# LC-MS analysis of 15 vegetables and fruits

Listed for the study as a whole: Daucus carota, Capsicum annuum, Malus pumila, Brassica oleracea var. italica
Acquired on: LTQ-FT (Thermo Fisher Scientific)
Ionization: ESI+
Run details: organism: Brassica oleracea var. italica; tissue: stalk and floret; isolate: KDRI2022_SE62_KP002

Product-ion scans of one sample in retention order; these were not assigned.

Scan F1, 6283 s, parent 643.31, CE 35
strong (>30%): 599.34
medium (5-30%): 583.35 611.13
weak (<5%): 567.25

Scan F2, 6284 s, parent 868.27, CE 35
strong (>30%): 267.01 281.06 282.02 283.16 355.01 356.01 357.05 358.04 370.92 373.06 431.10 446.95 817.56 818.58

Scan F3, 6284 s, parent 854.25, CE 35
strong (>30%): 255.27 501.93 601.47 603.19 709.24 721.36 725.38 786.31 792.76 795.60 804.36 817.53 835.43 836.55

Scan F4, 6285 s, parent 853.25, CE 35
strong (>30%): 449.41 614.30 637.60 655.48 657.49 689.10 721.23 722.57 723.34 785.52 834.34 835.54
medium (5-30%): 326.36 493.26

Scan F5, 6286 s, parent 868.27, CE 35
strong (>30%): 267.04 281.00 282.01 283.05 341.13 355.06 356.06 356.97 358.05 372.85 430.99 445.98
medium (5-30%): 269.14 374.02

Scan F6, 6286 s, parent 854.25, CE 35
strong (>30%): 627.44 764.16 810.08 835.73
medium (5-30%): 368.05 419.05 481.68 551.16 575.99 649.18 736.41 745.00 800.64 836.81

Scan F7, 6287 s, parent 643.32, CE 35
strong (>30%): 599.32
medium (5-30%): 583.35 611.14
weak (<5%): 567.41

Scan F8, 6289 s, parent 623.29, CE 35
strong (>30%): 605.36
medium (5-30%): 533.34 563.30 606.30
weak (<5%): 564.34 573.24

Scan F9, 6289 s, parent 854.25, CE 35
strong (>30%): 367.13 516.84 533.59 614.71 628.42 723.56 772.52 779.12 835.66 839.31
medium (5-30%): 404.37 565.53 658.72 667.62

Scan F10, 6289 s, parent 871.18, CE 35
strong (>30%): 266.87 267.93 268.99 283.07 355.20 357.11 358.07 359.15 360.11 371.26 372.13 373.06 448.92 782.83

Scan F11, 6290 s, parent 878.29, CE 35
strong (>30%): 281.07 325.04 341.02 355.09 445.19 859.86
medium (5-30%): 267.04 370.73 619.64 649.39 705.55 814.52 828.42 846.39

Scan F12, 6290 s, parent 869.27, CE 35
strong (>30%): 281.09 283.12 343.08 355.10 356.16 357.06 358.05 359.02 373.00 431.09 432.05 446.95 818.44
medium (5-30%): 269.04

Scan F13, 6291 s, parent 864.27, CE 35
strong (>30%): 281.04 354.99 370.98 429.05
medium (5-30%): 250.95 267.00 325.08 341.05 444.86 502.92 518.75
weak (<5%): 249.03 265.05 296.89

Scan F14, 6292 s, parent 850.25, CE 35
strong (>30%): 369.24 421.76 460.12 545.43 603.35 649.42 659.83 673.28 720.24 790.51 791.91 817.13 818.67 831.57

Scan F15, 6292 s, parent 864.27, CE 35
strong (>30%): 281.02 355.03 370.89 428.97 444.92
medium (5-30%): 250.95 267.03 325.05 340.95 342.07 356.05 430.10 446.03 502.95

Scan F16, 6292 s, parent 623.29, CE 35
strong (>30%): 605.34
medium (5-30%): 533.35 563.27 606.32
weak (<5%): 573.30 591.26

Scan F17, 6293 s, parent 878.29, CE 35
strong (>30%): 281.04 355.04 429.10 859.82
medium (5-30%): 251.13 266.94 341.09 371.15 503.08 576.60 786.91 810.68 814.78 860.78

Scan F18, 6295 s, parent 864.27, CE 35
strong (>30%): 266.98 281.12 354.99 370.99 444.92
medium (5-30%): 251.06 265.06 325.06 327.07 341.13 429.04 503.03 814.86
weak (<5%): 298.81

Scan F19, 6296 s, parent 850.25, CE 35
strong (>30%): 603.56 702.67 831.63
medium (5-30%): 404.04 451.52 474.26 475.08 559.49 585.40 623.40 698.37 721.13 791.45 832.65

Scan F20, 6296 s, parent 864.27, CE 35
strong (>30%): 281.01 355.00 370.97 445.03
medium (5-30%): 250.88 265.08 267.00 325.08 341.02 356.02 429.02 502.90 518.93 814.51

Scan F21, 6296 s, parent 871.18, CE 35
strong (>30%): 269.01 281.12 284.01 345.08 355.09 356.01 357.07 358.02 359.11 374.97 431.04 507.07 820.82 852.60

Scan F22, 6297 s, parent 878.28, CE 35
strong (>30%): 281.06 325.00 355.12 859.72
medium (5-30%): 341.07 429.06 445.02 591.49 810.13 814.17 814.89 819.48 831.58 860.54

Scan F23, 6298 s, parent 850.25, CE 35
strong (>30%): 475.50 519.59 573.29 720.82 744.81 831.82
medium (5-30%): 635.58 655.31 743.53 767.78 781.82 787.59 800.58 803.96

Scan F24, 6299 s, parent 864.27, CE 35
strong (>30%): 280.96 355.09 370.97 429.04 444.99
medium (5-30%): 251.02 267.03 297.06 324.93 327.01 341.05 503.00 814.72
weak (<5%): 284.84

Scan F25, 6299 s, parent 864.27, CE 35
strong (>30%): 266.99 281.05 355.04 370.89 428.97 444.89
medium (5-30%): 250.96 325.05 341.03 356.02 502.86 518.89 814.64
weak (<5%): 327.00

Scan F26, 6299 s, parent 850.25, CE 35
strong (>30%): 612.13 689.51 790.54 791.36 801.72 832.41
medium (5-30%): 431.58 489.45 499.52 567.13 663.47 762.29 783.46 793.31

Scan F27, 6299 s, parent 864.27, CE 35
strong (>30%): 266.96 281.03 355.00 356.03 370.89 430.00 444.88
medium (5-30%): 282.04 341.02 341.99 371.95 428.99 445.85 502.87

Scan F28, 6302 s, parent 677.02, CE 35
strong (>30%): 609.53

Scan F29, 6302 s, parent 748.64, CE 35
strong (>30%): 662.94 712.35

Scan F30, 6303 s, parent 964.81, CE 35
strong (>30%): 676.67 822.98

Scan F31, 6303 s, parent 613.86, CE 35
strong (>30%): 333.71 357.06 422.06 532.45 595.46

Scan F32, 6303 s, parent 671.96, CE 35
strong (>30%): 524.31 613.70 637.16
medium (5-30%): 639.20 653.40

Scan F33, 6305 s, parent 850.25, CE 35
strong (>30%): 340.97 355.22 356.15 372.09 464.25 520.13 659.54 805.69
medium (5-30%): 266.96 268.01 299.92 705.85 816.08 822.28

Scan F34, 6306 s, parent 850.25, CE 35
strong (>30%): 250.74 499.95 689.35 796.34 816.67 834.36
medium (5-30%): 370.94

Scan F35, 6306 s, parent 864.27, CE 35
strong (>30%): 356.16 447.19 747.70 748.32
medium (5-30%): 354.91 817.45 820.09

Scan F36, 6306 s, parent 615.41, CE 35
strong (>30%): 286.13 523.33 597.47
medium (5-30%): 193.30 195.17 203.13 221.12 285.22 303.25 389.40 441.20 505.46 536.28 579.63

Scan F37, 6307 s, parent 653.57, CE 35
strong (>30%): 336.01 383.40 507.24 625.46 626.33 635.50 636.27
medium (5-30%): 216.83 291.00 407.12 408.75 415.19 480.18 607.10

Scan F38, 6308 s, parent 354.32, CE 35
strong (>30%): 313.14 330.97
medium (5-30%): 295.19

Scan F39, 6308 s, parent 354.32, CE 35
strong (>30%): 314.16 332.14
medium (5-30%): 267.06 296.13 313.30 331.50
weak (<5%): 107.86 284.77

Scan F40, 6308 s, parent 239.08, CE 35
strong (>30%): 221.01
weak (<5%): 160.93

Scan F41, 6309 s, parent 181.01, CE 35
strong (>30%): 139.84
weak (<5%): 163.05

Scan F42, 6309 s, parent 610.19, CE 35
strong (>30%): 355.07 592.29
medium (5-30%): 267.04 281.01 338.11 514.47 532.05 549.47 563.96 568.62 591.13 601.18
weak (<5%): 221.15 610.33

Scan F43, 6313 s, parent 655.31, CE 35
strong (>30%): 509.39 627.37
medium (5-30%): 204.02 275.24 435.33 491.14 508.76 637.05 638.45
weak (<5%): 261.22 273.16 463.13 612.82 646.15

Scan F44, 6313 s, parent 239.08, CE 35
strong (>30%): 221.02
weak (<5%): 160.93

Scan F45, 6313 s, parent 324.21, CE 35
strong (>30%): 268.12
weak (<5%): 212.01 287.96

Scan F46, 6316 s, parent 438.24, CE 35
strong (>30%): 204.03 292.21
medium (5-30%): 146.93 218.12 274.24 275.20 348.84 420.05 421.18
weak (<5%): 221.03 318.20 396.75 417.53

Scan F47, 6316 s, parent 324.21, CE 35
strong (>30%): 268.09
weak (<5%): 212.09 305.87

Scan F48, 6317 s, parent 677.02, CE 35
strong (>30%): 581.27 604.98 608.83 609.47 615.15 630.58 632.86 633.57 635.57 655.54 657.16 665.57 676.77 677.39

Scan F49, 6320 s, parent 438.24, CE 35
strong (>30%): 204.01 292.19 420.46
medium (5-30%): 146.96 218.07 274.19 275.14 348.90 393.81 396.59 419.62 421.32 424.10
weak (<5%): 366.86

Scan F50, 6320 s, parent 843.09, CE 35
strong (>30%): 681.16 724.99 736.60 752.71 755.40 766.88 772.59 777.19 784.75 789.23 809.61 814.11 821.71 833.75

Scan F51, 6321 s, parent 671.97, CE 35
strong (>30%): 275.21 653.46 654.37
medium (5-30%): 203.98 451.32 458.27 525.39 543.27 627.50 628.46 643.06 645.82 668.27 670.04

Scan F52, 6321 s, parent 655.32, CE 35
strong (>30%): 627.41
medium (5-30%): 204.08 275.31 364.16 435.01 509.27 581.95 595.95 626.56 636.75 637.52 641.44 642.06 647.72

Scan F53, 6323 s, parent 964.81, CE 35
strong (>30%): 580.28 855.06 934.96 946.29
medium (5-30%): 832.18 924.24

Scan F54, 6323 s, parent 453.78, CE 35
strong (>30%): 363.87
medium (5-30%): 379.86 408.66 435.95
weak (<5%): 363.27 397.67 410.60 426.02 438.96 445.23

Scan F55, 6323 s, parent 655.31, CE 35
strong (>30%): 627.34
medium (5-30%): 275.22 289.29 338.35 435.25 509.40 537.43 574.00 581.97 610.22 624.72 636.46 642.15 645.60

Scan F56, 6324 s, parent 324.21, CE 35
strong (>30%): 269.18
medium (5-30%): 268.11 281.02 304.71 306.83 316.07
weak (<5%): 284.05 284.88 311.79

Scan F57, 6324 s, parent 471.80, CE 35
strong (>30%): 420.16 425.33 430.30 451.27 452.74 453.81 462.57
medium (5-30%): 217.94 272.99 421.35 431.02 443.07 464.84 471.93

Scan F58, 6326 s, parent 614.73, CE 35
strong (>30%): 496.42 524.73 526.11 568.74 569.60 575.06 583.15 587.57 590.42 591.23 596.14 597.05 598.45 612.08

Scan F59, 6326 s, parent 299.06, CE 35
strong (>30%): 281.01
medium (5-30%): 252.83 254.92 255.92 257.85 268.70 270.87 278.65 284.90 285.66 289.68 290.58
weak (<5%): 258.81 276.16

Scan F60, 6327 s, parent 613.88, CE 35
strong (>30%): 541.40 570.84 590.39 593.31 595.18 595.82 601.25 602.11 604.94
medium (5-30%): 443.15 523.73 542.84 574.83 579.21
